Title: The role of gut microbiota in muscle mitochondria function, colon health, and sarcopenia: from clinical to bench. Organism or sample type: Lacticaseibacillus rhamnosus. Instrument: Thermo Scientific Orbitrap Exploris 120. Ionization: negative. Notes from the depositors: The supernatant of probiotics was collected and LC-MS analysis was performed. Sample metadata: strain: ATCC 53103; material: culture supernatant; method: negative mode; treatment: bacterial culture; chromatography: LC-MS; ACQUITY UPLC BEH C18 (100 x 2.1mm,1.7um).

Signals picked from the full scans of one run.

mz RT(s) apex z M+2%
330.2 214 3.7e5 1 -
337.1 214 3.5e5 1 -
471.2 214 3.3e5 - -
283.3 214 3.2e5 - -
182.0 214 2.4e5 - -
369.0 214 2.3e5 - -
410.1 214 2.1e5 - -
377.1 214 2.1e5 - -
463.2 214 1.9e5 - -
534.2 214 1.2e5 - -
234.1 214 1.2e5 - -
600.3 214 9.9e4 - -
594.3 214 7.7e4 - -
299.1 214 1.3e6 1 -
272.1 214 1.2e6 - -
128.0 214 1.2e6 - -
455.2 214 1.0e6 1 -
285.1 214 8.5e5 - -
278.1 214 8.4e5 - -
378.2 214 6.9e5 - -
90.0 214 6.7e5 - -
238.1 214 5.0e5 - -
256.1 214 4.7e5 - -
329.1 214 4.7e5 - -
559.3 214 4.5e5 1 -
135.0 214 3.9e5 - -
326.1 214 3.9e5 - -
146.0 214 3.3e5 - -
458.2 214 2.5e5 - -
83.0 214 2.3e5 - -
738.3 214 2.3e5 - -
719.3 214 1.9e5 1 -
790.4 214 1.8e5 - -
237.1 214 1.7e5 - -
604.3 214 1.6e5 - -
691.3 214 1.4e5 - -
596.2 214 1.4e5 - -
537.2 214 1.1e5 - -
608.3 214 1.1e5 - -
269.2 214 9.3e4 - -
